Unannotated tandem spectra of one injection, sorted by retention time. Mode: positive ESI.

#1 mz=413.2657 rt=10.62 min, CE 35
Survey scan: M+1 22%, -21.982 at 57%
395.3211[999] 385.3723[63] 353.9476[31] 340.3349[38] 315.3883[61] 311.3853[48] 301.2448[938] 297.2358[78] 268.3247[31] 241.2693[38] 213.1630[34] 170.9904[77]

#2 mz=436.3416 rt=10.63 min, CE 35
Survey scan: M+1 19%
417.6725[90] 391.7454[41] 391.0378[999] 374.6501[35] 351.0433[43] 289.2834[32] 213.2021[30]

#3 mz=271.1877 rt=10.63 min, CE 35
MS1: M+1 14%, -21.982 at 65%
256.3229[88] 254.9294[117] 254.2131[117] 243.1339[224] 230.0150[871] 227.2374[384] 225.0969[999] 212.2649[98] 210.9613[126] 199.2118[162] 197.1502[181] 185.1486[146] 171.1169[325] 165.2098[210] 154.9861[127] 147.1273[262] 140.0538[155] 132.9682[117]

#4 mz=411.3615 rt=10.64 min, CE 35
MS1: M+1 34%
393.3389[999] 383.3204[225] 365.4034[147] 351.8585[192] 347.2911[85] 343.1426[58] 327.2678[62] 313.2815[62] 285.2984[167] 275.2207[83] 257.2814[85] 255.3013[106] 251.2730[90] 243.0858[181] 239.0926[209] 227.2574[68] 217.1276[68] 213.1648[74] 198.0604[68] 187.0368[95] 179.1626[63] 177.1646[128] 173.1280[154] 163.0424[145] 161.1711[215] 157.2010[74] 155.1586[83] 147.0983[270]

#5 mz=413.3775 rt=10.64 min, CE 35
395.3995[983] 385.3211[93] 301.1981[999] 283.2821[52] 269.3144[68] 255.1856[43] 231.2136[34] 189.0822[55] 173.1615[52]

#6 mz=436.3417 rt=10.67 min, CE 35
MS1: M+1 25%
418.3899[35] 395.0703[34] 391.7290[43] 391.0353[999] 389.8918[51] 260.8957[37]

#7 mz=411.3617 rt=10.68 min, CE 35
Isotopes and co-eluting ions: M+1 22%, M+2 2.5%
393.4538[999] 382.7411[45] 369.8915[142] 365.2526[202] 355.9198[37] 329.0871[48] 303.3660[45] 267.3218[45] 253.2467[52] 251.9101[56] 243.2902[106] 230.9890[56] 229.1104[45] 211.1567[59] 201.1610[110] 197.0075[45] 189.1041[74] 183.0247[107] 177.2072[76] 163.0773[45] 158.9617[44] 157.0169[307] 148.9996[41] 147.0197[214] 135.1275[37] 132.8849[86] 130.9875[48] 128.0247[67]

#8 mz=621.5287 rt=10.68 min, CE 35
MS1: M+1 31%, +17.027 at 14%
621.5353[363] 603.2260[890] 595.0499[538] 577.6950[643] 556.9182[718] 383.6791[728] 355.3320[896] 309.3278[542] 267.9266[777] 233.1526[999]

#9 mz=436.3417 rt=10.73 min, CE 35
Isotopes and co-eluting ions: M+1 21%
418.1221[33] 407.9283[40] 391.1900[999]

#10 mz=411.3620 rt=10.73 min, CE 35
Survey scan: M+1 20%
396.8967[463] 383.1507[436] 382.1315[558] 376.9544[226] 370.1438[725] 367.1388[668] 331.2065[226] 320.9348[286] 295.3547[446] 257.1862[207] 255.0147[255] 253.2424[501] 213.1333[516] 210.2241[227] 201.1710[238] 199.0692[259] 196.9879[335] 183.0686[404] 177.2177[468] 175.0148[999] 159.0308[356] 157.0764[559] 147.1337[286] 141.9951[576] 137.0324[275] 133.0808[432] 123.1215[271] 120.9089[399]

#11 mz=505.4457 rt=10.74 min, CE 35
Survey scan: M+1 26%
496.8450[332] 459.7461[529] 447.2820[298] 373.3225[726] 313.2051[627] 312.3248[365] 310.1841[331] 255.2344[561] 233.1107[999]

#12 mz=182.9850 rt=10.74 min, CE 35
168.1944[32] 165.0299[999] 164.0431[68] 155.0454[215] 147.1019[38] 139.0070[264] 123.0118[194] 104.9258[275] 89.1097[49] 83.0454[52] 57.0192[32]

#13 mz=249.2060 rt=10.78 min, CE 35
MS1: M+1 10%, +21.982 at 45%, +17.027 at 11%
234.2092[36] 231.0665[196] 221.1250[70] 208.0499[59] 205.1024[54] 203.0579[43] 193.1433[42] 175.0697[74] 172.9489[999] 116.9759[75] 114.9174[283] 100.9583[48]

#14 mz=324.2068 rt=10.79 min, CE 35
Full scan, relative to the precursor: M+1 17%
269.2237[405] 268.1521[999] 212.0764[40]

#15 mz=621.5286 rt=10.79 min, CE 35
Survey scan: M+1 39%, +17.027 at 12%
580.3835[749] 575.4084[999] 563.0524[526] 313.2267[575] 312.0493[667] 311.1885[706] 254.8996[622]

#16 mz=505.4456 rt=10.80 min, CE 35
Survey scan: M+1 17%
495.8433[202] 487.7691[464] 487.0194[373] 467.3551[158] 446.9984[173] 445.9530[129] 432.0746[229] 413.3120[159] 371.0484[129] 369.7370[230] 330.8287[129] 313.0805[999] 290.7463[216] 254.9644[465] 254.2751[244] 197.0860[173] 193.0750[201]

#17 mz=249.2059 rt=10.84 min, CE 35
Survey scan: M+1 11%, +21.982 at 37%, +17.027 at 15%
231.0357[209] 207.9813[82] 203.1616[36] 193.1668[36] 174.9807[49] 173.0759[999] 129.9526[30] 123.0511[33] 117.0419[117] 114.8669[247]

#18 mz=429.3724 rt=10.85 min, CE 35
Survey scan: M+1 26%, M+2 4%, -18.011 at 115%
411.3703[999] 400.4690[47] 393.4614[582] 387.8246[137] 383.4149[168] 371.2341[124] 369.4322[56] 341.2277[224] 315.1385[72] 313.3290[43] 309.2074[50] 289.1123[108] 287.1554[65] 275.2410[118] 271.2547[46] 269.1602[50] 266.9906[63] 261.2895[95] 257.0031[59] 253.2278[43] 249.3109[43] 211.2124[85] 181.1420[47] 179.0646[70] 177.1554[95] 175.0521[77] 147.1357[77] 145.0952[76]

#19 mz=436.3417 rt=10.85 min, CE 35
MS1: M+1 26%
419.9916[34] 419.3834[186] 409.3393[39] 402.2742[37] 401.1256[36] 391.8383[999] 372.2856[31] 346.7516[45] 279.3117[40]

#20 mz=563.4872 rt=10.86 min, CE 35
544.7644[264] 439.2535[181] 429.2683[473] 313.2257[999] 312.2661[231] 309.7089[131] 306.1139[181] 298.2566[215] 290.9087[281] 255.2000[373] 233.0235[215]

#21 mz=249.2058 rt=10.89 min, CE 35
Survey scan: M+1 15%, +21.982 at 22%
231.1005[142] 208.0848[97] 204.9675[40] 203.0299[60] 193.1044[61] 174.9547[72] 172.9608[999] 135.0868[31] 116.9839[103] 114.9056[258]

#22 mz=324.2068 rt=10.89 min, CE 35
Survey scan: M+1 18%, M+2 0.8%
269.1353[415] 268.1628[999] 212.0736[48]

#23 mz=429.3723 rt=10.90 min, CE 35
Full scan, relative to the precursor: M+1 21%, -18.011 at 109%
411.3379[999] 401.3767[46] 387.7556[112] 315.2109[53] 313.1436[31] 299.2377[43] 272.9902[61] 271.2436[67] 257.2299[54] 235.2222[83] 215.1867[34] 207.1281[55] 203.1517[49] 187.1793[47] 175.1235[88] 159.0689[56]

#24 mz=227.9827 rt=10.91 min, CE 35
210.1941[48] 209.2549[57] 186.9411[999] 94.9458[30]

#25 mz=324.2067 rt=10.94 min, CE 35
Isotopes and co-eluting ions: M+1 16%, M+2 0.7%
268.1755[999] 212.0706[34]

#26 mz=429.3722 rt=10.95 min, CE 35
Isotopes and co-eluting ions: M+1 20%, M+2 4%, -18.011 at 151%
411.3895[999] 388.8699[35] 387.9394[87] 371.2660[61] 339.4187[46] 289.2363[30] 287.0442[56] 275.1885[33] 257.0403[33] 235.1562[38] 190.7948[41] 159.1463[53]

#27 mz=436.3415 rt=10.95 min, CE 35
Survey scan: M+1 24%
419.2323[155] 408.1466[63] 392.1854[999] 390.9673[172] 387.6915[92] 295.2673[48] 283.0554[77] 242.9810[37] 217.1096[44] 158.0816[41]

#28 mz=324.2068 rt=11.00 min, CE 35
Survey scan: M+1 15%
268.1118[999]

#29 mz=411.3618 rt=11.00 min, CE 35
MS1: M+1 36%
395.4324[999] 391.9627[31] 385.2541[46] 367.2449[40] 351.7697[31] 339.3419[53] 311.2791[34] 273.2938[50] 219.1797[57]

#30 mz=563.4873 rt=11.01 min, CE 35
545.4747[262] 532.6733[170] 516.9119[174] 433.6898[155] 429.4375[217] 369.3027[142] 325.3883[337] 313.0695[999]

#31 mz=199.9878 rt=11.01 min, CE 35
182.0301[99] 163.0914[31] 158.9199[999] 156.9315[31] 97.9412[31]

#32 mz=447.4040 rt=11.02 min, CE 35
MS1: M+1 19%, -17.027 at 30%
431.5002[117] 429.6912[999] 427.0285[259] 411.3319[631] 405.9725[118] 404.3192[157] 401.4723[118] 390.0969[232] 388.1995[131] 313.2570[452] 257.1060[170] 255.0271[342] 195.9796[246]

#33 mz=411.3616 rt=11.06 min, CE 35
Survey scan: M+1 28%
395.4636[999] 385.3613[95] 371.7179[33] 353.7023[41] 339.9722[51] 339.2435[37] 301.3176[70] 241.1449[33] 221.2117[30] 213.1783[74] 201.0292[35] 188.9557[33] 187.0562[38]

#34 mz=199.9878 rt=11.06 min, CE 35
182.0239[117] 172.0444[35] 158.8600[999] 96.9522[54] 83.9814[38] 82.9034[35]

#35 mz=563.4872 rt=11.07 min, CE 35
545.7272[284] 544.8270[388] 520.9799[285] 505.3314[230] 503.8855[194] 459.1981[212] 453.3596[195] 327.1274[158] 325.7600[177] 324.3475[368] 312.8347[999] 255.1653[448] 235.0545[158]

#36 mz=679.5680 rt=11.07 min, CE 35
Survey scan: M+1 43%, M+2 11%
441.4037[354] 313.0380[999] 291.0256[235] 254.7644[443]

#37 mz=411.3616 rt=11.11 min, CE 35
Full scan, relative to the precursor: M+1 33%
392.7112[482] 388.4026[218] 383.4574[500] 370.1189[953] 355.0917[284] 345.6744[284] 331.3942[418] 310.2158[261] 301.2380[284] 299.3748[218] 295.2821[999] 275.2522[593] 271.2956[305] 265.2547[284] 247.1515[952] 243.2579[452] 239.1031[790] 217.0166[540] 199.2108[522] 186.9449[218] 175.2172[694] 173.0814[461] 163.1660[460] 157.0807[752] 150.8365[438] 149.0044[373] 134.9986[240] 120.9845[645]

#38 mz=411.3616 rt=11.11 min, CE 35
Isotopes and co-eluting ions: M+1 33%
395.4665[999] 385.3194[33] 371.7227[69] 367.1857[33] 339.9315[51] 297.1287[34] 273.2672[110] 227.1605[53]

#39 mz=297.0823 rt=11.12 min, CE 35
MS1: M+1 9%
281.1379[999] 279.0550[111]

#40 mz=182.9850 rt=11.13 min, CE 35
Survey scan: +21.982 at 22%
141.8286[999]

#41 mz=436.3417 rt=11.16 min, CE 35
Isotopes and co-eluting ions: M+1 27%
401.8234[33] 391.0940[999]

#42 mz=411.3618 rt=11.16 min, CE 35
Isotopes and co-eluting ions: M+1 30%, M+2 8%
393.3795[999] 392.2287[45] 383.3116[116] 375.1579[60] 369.9900[71] 348.7149[38] 341.3090[66] 329.3476[38] 327.3839[38] 309.1338[34] 295.3087[71] 277.0305[125] 275.2763[65] 269.0766[49] 253.1681[122] 231.0734[45] 229.2870[68] 225.1504[34] 219.1932[42] 187.1792[49] 177.1362[49] 175.1246[58] 173.9281[49] 173.0394[68] 169.0079[49] 157.0654[158] 149.9455[38] 142.0768[117]

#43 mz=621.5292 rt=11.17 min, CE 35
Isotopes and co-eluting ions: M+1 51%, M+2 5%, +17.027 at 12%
603.5513[999] 579.7787[185] 574.8809[312] 548.8434[127] 535.0204[199] 325.3648[155] 299.2388[285] 255.1759[256]

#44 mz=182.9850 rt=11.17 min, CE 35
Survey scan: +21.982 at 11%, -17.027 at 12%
141.8917[999]

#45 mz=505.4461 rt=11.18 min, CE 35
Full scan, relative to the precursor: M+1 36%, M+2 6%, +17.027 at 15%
495.9162[160] 487.8665[148] 486.8321[224] 432.9809[160] 375.4337[111] 370.9564[233] 368.8552[123] 367.8430[123] 313.2149[999] 255.1569[248] 192.9747[123]

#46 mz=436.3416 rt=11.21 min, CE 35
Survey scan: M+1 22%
418.2511[38] 408.9322[42] 391.0987[999]

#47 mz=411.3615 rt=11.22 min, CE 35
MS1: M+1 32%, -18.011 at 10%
406.8498[155] 396.9596[241] 396.0230[290] 392.8806[999] 383.0780[277] 370.7793[411] 366.9972[224] 313.6976[224] 309.1804[207] 299.2134[206] 294.9430[207] 287.8521[207] 271.2152[206] 257.2953[189] 243.2410[850] 211.0870[549] 197.0338[294] 193.1311[190] 189.1866[364] 187.2144[269] 184.8895[224] 182.9017[242] 177.1171[391] 163.0491[188] 157.0473[658] 152.9592[206] 149.1484[347] 137.1346[442]

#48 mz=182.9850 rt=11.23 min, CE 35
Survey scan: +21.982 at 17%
141.8562[999]

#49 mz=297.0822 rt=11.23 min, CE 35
281.0625[999] 279.2731[136] 255.9257[54]

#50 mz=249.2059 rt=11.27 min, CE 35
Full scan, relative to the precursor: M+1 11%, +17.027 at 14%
230.9628[269] 221.1941[40] 207.8699[82] 204.9924[104] 193.0085[45] 175.0478[80] 173.0449[999] 116.8988[121] 114.9540[233] 100.9220[80]

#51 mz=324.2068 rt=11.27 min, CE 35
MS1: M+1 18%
269.1717[615] 268.1555[999] 212.1087[38]

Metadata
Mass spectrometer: LTQ-FT (Thermo Fisher Scientific)
Run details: blank injection
Study: LC-MS analysis of parsley
